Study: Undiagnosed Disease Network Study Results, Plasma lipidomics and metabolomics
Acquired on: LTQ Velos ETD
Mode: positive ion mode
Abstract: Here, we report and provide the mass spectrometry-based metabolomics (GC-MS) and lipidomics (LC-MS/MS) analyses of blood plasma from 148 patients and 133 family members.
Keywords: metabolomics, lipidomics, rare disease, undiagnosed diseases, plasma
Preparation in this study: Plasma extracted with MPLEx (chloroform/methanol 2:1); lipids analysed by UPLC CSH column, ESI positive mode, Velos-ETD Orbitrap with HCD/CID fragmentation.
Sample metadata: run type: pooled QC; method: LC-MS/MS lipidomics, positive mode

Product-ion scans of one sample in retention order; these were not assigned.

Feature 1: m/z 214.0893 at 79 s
strong (>30%): 157.8454 172.2141 196.1723 197.1716
medium (5-30%): 89.1001 130.0298 140.0678 142.0728 152.1485

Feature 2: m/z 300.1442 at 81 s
strong (>30%): 282.2116 283.0974 300.1473
medium (5-30%): 133.0375 136.0522 141.1513 168.0668 240.2656 254.2879 258.1445 265.0725 284.3501
weak (<5%): 114.1178 122.9824 181.9771 199.2259 211.2174 212.2228

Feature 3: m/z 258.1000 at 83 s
strong (>30%): 99.0214 240.0224 241.1424
medium (5-30%): 106.0952 109.9968 116.0120 127.1015 136.9421 166.0748 169.1066 171.0898 216.2457 216.9015 223.0543 235.0779
weak (<5%): 196.0641

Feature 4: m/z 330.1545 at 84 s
strong (>30%): 207.0376
medium (5-30%): 145.1463 186.0925 245.0505 269.2364 271.1511 272.0671 312.3584 313.1713
weak (<5%): 254.2679 258.2760 267.2674

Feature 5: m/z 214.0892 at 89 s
strong (>30%): 172.1020 196.2145 197.1874
medium (5-30%): 129.1004 137.1655 139.0871 142.0364 155.1273 157.1182 158.1486 178.0039 182.2191 193.1037

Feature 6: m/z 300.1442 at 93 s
strong (>30%): 282.1844 283.1030
medium (5-30%): 114.0618 129.0774 135.9328 165.0207 168.0361 179.1955 198.9503 257.2955 258.1945 284.0703
weak (<5%): 169.1921 171.0148 246.2635 258.9757

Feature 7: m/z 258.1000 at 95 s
strong (>30%): 99.0243 240.1506 241.0152
medium (5-30%): 110.1018 110.9623 129.0584 167.9790 183.1214 185.2021 186.0682 198.9271 213.2559 217.0587 230.1852 235.1212
weak (<5%): 155.1061 202.1361 241.7882

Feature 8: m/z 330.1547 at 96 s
strong (>30%): 207.1115
medium (5-30%): 144.9635 186.0676 186.9832 245.0064 254.1317 258.0639 267.0397 271.0874 272.0939 312.2361 313.1483
weak (<5%): 142.8687 270.0592

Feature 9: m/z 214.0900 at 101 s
strong (>30%): 137.1235 157.0896 157.9781 172.1974 196.1160
medium (5-30%): 109.0816 152.1218 154.1119 161.0788 168.0859 178.2004 186.0017
weak (<5%): 212.1064

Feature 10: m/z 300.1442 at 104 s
strong (>30%): 283.1645
medium (5-30%): 123.1001 156.0237 168.0922 169.0223 199.0967 210.2167 216.0814 216.8640 240.2339 254.0797 258.0160 265.0909 270.0822 272.1377 284.0712
weak (<5%): 99.0215 165.1321

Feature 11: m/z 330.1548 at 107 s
strong (>30%): 207.0461
medium (5-30%): 185.9380 272.1159 312.1088 313.0568
weak (<5%): 311.2181

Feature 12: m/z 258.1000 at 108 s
strong (>30%): 241.1646
medium (5-30%): 98.9479 101.0886 104.0956 111.0843 160.0319 163.8691 166.9405 186.1276 198.2209 212.0511 216.7601 222.0596 223.2203 231.1707 239.0869
weak (<5%): 125.1146

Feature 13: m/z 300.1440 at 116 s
strong (>30%): 282.1475 283.1060
medium (5-30%): 195.1755 215.0562 222.1492 238.1318 239.0703 240.0216 240.8843 255.1722 258.7954 274.9199 281.1222
weak (<5%): 165.0317 203.1857 265.3135 269.0242 270.2486

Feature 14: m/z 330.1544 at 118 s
strong (>30%): 186.0132 206.9714
medium (5-30%): 258.1097 269.7144 271.0550 272.1701 294.9819 312.1798 313.1342
weak (<5%): 267.9490

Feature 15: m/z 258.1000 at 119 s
strong (>30%): 99.0305 240.1360 241.1506
medium (5-30%): 104.0222 147.1450 173.1715 182.0372 199.0053 205.1535 216.7902 222.1422 223.1000 225.0888 226.1983 229.2411 230.2468
weak (<5%): 155.0282 200.0381

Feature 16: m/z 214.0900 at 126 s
strong (>30%): 196.0941 197.0902
medium (5-30%): 100.0826 122.9422 134.0248 158.0738 168.0598 172.1614 178.1847 178.9985 180.1947
weak (<5%): 115.0715

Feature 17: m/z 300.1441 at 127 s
strong (>30%): 282.1622 283.1190
medium (5-30%): 97.0952 97.9598 114.1007 130.0626 165.0871 168.1084 175.2091 197.2006 226.0687 240.1446 241.9717 254.2265 265.0981
weak (<5%): 179.0861 198.1228

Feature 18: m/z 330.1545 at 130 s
strong (>30%): 207.1053
medium (5-30%): 145.0955 165.1584 185.9637 219.8371 240.7907 268.0982 272.0943 312.2928 313.1317
weak (<5%): 187.0652 298.2745 299.2617

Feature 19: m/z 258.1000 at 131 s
strong (>30%): 240.1772 241.1921
medium (5-30%): 98.9301 141.0424 178.8985 182.0927 197.1076 198.1139 198.9945 202.0511 205.1465 221.9789 239.1798
weak (<5%): 121.1281

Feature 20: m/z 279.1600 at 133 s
strong (>30%): 182.9586 196.9898 200.9613 205.0011 214.9738 246.9568 260.9438
medium (5-30%): 148.9292 228.9093 243.0198

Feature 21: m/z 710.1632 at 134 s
strong (>30%): 299.1385 361.0604
medium (5-30%): 269.1279 292.0263 297.1230 360.0525 363.0387 364.0481 405.0510 573.1185 574.1267 591.1291 592.1365
weak (<5%): 387.0391 470.0766

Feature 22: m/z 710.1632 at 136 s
strong (>30%): 692.0182
medium (5-30%): 574.0621 591.0801 592.0165 678.0863
weak (<5%): 459.9853 650.0593

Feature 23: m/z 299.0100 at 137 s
strong (>30%): 253.2340 267.1215 281.1282
medium (5-30%): 196.9563 199.0301 235.0626 239.1733 241.0349 255.1092 256.1299 257.1748 263.3091 266.2553 271.2551 280.0933 282.1592 284.0988
weak (<5%): 171.1920

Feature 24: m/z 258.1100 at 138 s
strong (>30%): 104.1068 258.1124
medium (5-30%): 184.0733

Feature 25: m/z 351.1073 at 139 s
strong (>30%): 163.1167 164.1225 171.1198 172.1233 192.0950 193.1012 210.1283 211.1335 304.3143
medium (5-30%): 123.0808 143.0881 191.0899 194.1083 305.3207

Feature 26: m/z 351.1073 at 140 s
strong (>30%): 170.9912 210.0365 211.0223 332.2434 333.1985
medium (5-30%): 172.0981 192.1778 193.1390 218.1909 219.1948 261.2477 291.1110 293.1412 304.3809 305.3227 307.2266 319.1611 331.3697

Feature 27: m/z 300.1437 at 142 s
strong (>30%): 283.3058
medium (5-30%): 240.2182
weak (<5%): 168.0822 255.1991 257.1642

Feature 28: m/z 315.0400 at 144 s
strong (>30%): 282.9427 287.0623 297.0706
medium (5-30%): 187.0404 254.1654 255.1133
weak (<5%): 269.2116

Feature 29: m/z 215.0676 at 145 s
strong (>30%): 119.0093
medium (5-30%): 71.0989 83.0443 96.9546 101.0284 164.9686 197.0937

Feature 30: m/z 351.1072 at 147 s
strong (>30%): 163.0168 171.1267 172.0895 210.2101 211.1467 218.0286 332.2555 333.1960
medium (5-30%): 165.0360 192.0558 219.1980 293.0141 305.2513 308.1100 309.0840 319.0121 331.2824 334.1831

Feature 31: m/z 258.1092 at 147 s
strong (>30%): 104.1068
medium (5-30%): 184.0732
weak (<5%): 124.9998

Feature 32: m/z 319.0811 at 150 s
strong (>30%): 237.0185 259.1579 273.2563 301.1517 302.1534
medium (5-30%): 121.0158 153.0976 168.9436 191.1334 194.0612 195.1465 202.2072 249.1964 261.3058 265.0759 275.1320 283.0042 287.3022

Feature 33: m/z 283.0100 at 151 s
strong (>30%): 89.0216 132.9898 177.0468
medium (5-30%): 195.0923 221.1578 239.2093 241.0779 265.1924

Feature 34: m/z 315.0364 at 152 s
strong (>30%): 282.9570 287.1419 297.0447
medium (5-30%): 187.1217 219.0194 254.1324

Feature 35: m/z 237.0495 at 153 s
strong (>30%): 104.0684 204.9617 219.1005
medium (5-30%): 118.9794 159.0024 160.0605 163.0206 164.0182 171.1331 175.0477 177.0107 179.1147 181.0740 195.0674 201.2182 209.1779 218.0944 220.1142

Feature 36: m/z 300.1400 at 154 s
strong (>30%): 283.1268
medium (5-30%): 104.0262 236.9852 241.2150 282.3254
weak (<5%): 198.1247

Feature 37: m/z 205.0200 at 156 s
strong (>30%): 188.0800
medium (5-30%): 104.0154 149.0293 159.1362 163.1247 172.1505 173.0995 177.1640 187.2415
weak (<5%): 96.9670

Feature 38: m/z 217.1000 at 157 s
strong (>30%): 143.9234 155.0163 161.1886 173.1693 185.0786 199.0215
medium (5-30%): 63.0046 97.1089 119.0694 121.0656 153.1083 157.1573 157.9607 158.9670 171.0504 175.2003 189.1213 200.1166

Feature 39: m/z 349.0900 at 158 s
strong (>30%): 267.0298 331.2579
medium (5-30%): 162.1371 184.9857 209.0250 227.0468 231.2287 233.1362 261.1878 273.2352 289.2311 290.1695 291.1558 303.2297 313.1821 317.2060 332.1795 340.2970

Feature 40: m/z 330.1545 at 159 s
strong (>30%): 185.9972 207.0186 298.1675 312.1477 313.1343 330.1593
medium (5-30%): 248.0678 249.0351 253.1376 256.2148 263.1790 270.2621 271.1128 286.2612 295.3127 297.1751 298.9737 311.2374

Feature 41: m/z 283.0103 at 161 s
strong (>30%): 89.0488 133.0311 177.0741 195.0652 209.0907 251.0800 265.0557
medium (5-30%): 122.9626 167.0523 197.0477 201.0953 221.0861 223.1830 225.0858 239.0668 241.2585 264.2072 266.0587

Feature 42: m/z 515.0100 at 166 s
strong (>30%): 186.9953 268.9984
medium (5-30%): 104.9920 268.9177

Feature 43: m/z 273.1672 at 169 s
strong (>30%): 227.1370 241.1301 255.0643
medium (5-30%): 103.0048 124.1293 133.0457 145.1364 175.2037 189.1154 198.1378 203.1719 205.0545 213.1565 215.2585 230.2204 231.1297 237.1855 256.1717

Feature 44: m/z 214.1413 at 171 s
strong (>30%): 182.1277 196.0002 197.1031
medium (5-30%): 123.1037 150.9111 156.0058
weak (<5%): 185.0775

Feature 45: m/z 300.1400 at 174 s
strong (>30%): 241.1758 282.1589 283.1210
medium (5-30%): 85.0668 111.0256 132.0981 139.0600 164.8763 168.1285 200.0339 215.9862 233.2140 253.8586 259.2736 264.2148 265.2119 268.1096
weak (<5%): 260.1425

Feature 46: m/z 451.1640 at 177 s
strong (>30%): 395.0735
medium (5-30%): 387.1358 433.1461

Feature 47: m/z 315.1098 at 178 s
strong (>30%): 255.1647 283.1303
medium (5-30%): 84.9989 187.0787 254.2625 256.1492 297.2711
weak (<5%): 153.0146

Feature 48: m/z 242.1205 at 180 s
strong (>30%): 224.0874
medium (5-30%): 110.0395 140.0751 149.1309 168.0557 182.0430 184.1505 196.2202 200.0547 204.0715 206.2145 209.1163 210.1703 223.1778 225.0334 226.0957
weak (<5%): 121.0255 183.1571

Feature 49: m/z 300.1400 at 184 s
strong (>30%): 282.1396 283.1223
medium (5-30%): 99.0189 123.0721 168.0123 169.1055 212.2178 223.1823 225.0757 229.1330 240.0746 244.1253 254.2744 258.2796 259.3050 264.1262 265.1593 268.1882

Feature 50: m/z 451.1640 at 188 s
strong (>30%): 387.1492 395.0786 433.1109
medium (5-30%): 331.1300

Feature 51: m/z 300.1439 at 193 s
strong (>30%): 241.1169 268.2151 282.0856 283.1507
medium (5-30%): 98.9863 104.1002 123.0101 142.9481 168.0640 173.1737 175.9676 188.0434 210.1100 212.2015 224.8316 271.2722 281.0142
weak (<5%): 255.0887

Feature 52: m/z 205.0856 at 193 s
strong (>30%): 205.0877
medium (5-30%): 145.1012 159.1167 163.1118 177.0908 187.0756
weak (<5%): 104.0702 121.1000 135.1174 147.0797 149.1332 159.0797 163.0263 163.0757 164.9209 173.0610 177.1265 187.1114

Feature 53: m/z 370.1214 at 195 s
strong (>30%): 322.1394 338.0667
medium (5-30%): 149.9745 156.0508 243.1580 288.9036 294.0327 323.2281 351.9749 353.2903
weak (<5%): 161.1201 202.1569 203.1767 257.2461 285.0716

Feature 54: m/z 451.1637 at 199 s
strong (>30%): 387.1530 395.0698 433.1288

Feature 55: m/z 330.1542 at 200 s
strong (>30%): 186.0472 207.0718 270.1802 312.3423
medium (5-30%): 85.0222 150.0760 256.0294 268.3198 269.2634 271.2213 272.1765 284.3544 286.2104 295.1892 298.2645 302.1930 311.3346 313.1907

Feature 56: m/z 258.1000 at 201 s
strong (>30%): 240.0505 241.2098
medium (5-30%): 85.0885 86.0108 99.0342 104.0845 126.0428 128.1503 139.1423 197.9947 209.8336 216.1957 216.8982 223.2504 226.1064 228.2432 230.2083 239.1158

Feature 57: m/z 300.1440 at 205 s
strong (>30%): 86.0760 169.0884 282.2522 283.1825
medium (5-30%): 123.0892 153.0773 153.9264 163.0160 179.1337 199.1684 211.0573 215.0290 239.2582 240.1290 244.1865 254.1172 258.2480 268.2208

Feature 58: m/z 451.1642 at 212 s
strong (>30%): 387.0777 394.9894 433.0887
weak (<5%): 331.0264

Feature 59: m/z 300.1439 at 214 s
strong (>30%): 282.2816 283.1968
medium (5-30%): 83.0727 106.1107 112.0186 156.1297 160.1021 168.0155 207.9400 240.1569 254.1707 255.1819 256.1924 257.1911 264.1743 265.3108 268.2907 284.1691

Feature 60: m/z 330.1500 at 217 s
strong (>30%): 207.0644 271.0931
medium (5-30%): 84.9751 186.0600 311.9943 313.0847
weak (<5%): 272.1570

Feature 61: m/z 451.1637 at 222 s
strong (>30%): 387.1204 394.9895 433.0822
medium (5-30%): 331.0553

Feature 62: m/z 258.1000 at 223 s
strong (>30%): 226.2585 240.2422 241.1150
medium (5-30%): 99.0330 116.0994 163.2081 175.2167 184.2002 188.1024 198.0999 239.2201 241.7367
weak (<5%): 180.1882 186.1009

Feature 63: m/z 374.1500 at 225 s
strong (>30%): 176.0817 374.1554
medium (5-30%): 177.0855
weak (<5%): 148.0505

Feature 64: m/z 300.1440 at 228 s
strong (>30%): 283.1713
medium (5-30%): 160.1156 223.2804 225.2027 236.0368 240.9977 265.3185 282.0096
weak (<5%): 240.2277 244.2136 254.2200 258.2991

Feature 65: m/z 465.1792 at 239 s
strong (>30%): 387.1533 409.1057 433.1258
weak (<5%): 331.1154

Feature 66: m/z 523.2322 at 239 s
strong (>30%): 362.8410 442.8080 460.8183
medium (5-30%): 118.9421 137.8449 144.0421 254.3128 374.2458 380.8511 387.1924 433.1529 444.1493 465.1775 478.8274 486.7463 512.4549
weak (<5%): 178.0800 370.4302

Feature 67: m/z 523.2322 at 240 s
strong (>30%): 465.1533
medium (5-30%): 424.9379 449.3871 463.0225 464.4841 479.3064 491.2399 504.3841 505.3163 506.2757 523.2314
weak (<5%): 435.0871 443.0982 481.0845

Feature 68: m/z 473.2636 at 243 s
strong (>30%): 409.1161 415.0799 416.9942 437.2601 455.2171
medium (5-30%): 267.0839 329.3352 341.2064 343.1786 353.1837 357.0421 359.1707 371.1081 375.0535 399.1368 410.1331 441.2136 456.2854

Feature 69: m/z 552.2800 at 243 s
strong (>30%): 391.7941 471.7606
medium (5-30%): 433.1491 465.1762 489.7713
weak (<5%): 216.0775 233.0866 255.0151 295.0704 317.1051 409.7626 460.3618

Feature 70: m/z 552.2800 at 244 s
strong (>30%): 465.0277 534.3667
medium (5-30%): 239.1322 283.1711 327.0654 420.2111 489.2078 494.1861 494.9179 516.6181 533.4247 543.4840
weak (<5%): 221.1204 339.3718 374.9958 480.0655 493.5399 505.4329

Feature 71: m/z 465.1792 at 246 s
strong (>30%): 387.1624 409.0590 433.0689
weak (<5%): 331.0494

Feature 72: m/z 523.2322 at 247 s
strong (>30%): 465.1707
medium (5-30%): 403.1766 505.3739
weak (<5%): 425.1096 464.4164 504.6157 506.2920

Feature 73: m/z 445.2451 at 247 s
strong (>30%): 284.8708 445.2439
medium (5-30%): 145.1044 211.8557 214.2025 225.0070 274.7363 300.1443 301.1464 341.0169 364.8390 428.1985

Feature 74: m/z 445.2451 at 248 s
strong (>30%): 427.1729 429.0907
medium (5-30%): 161.0697 237.2071 301.2372 329.3827 341.0015 346.9508 365.1961 385.3300 387.2017 389.1092 409.2500 417.3044 428.1890 436.6663
weak (<5%): 360.1501 382.2392
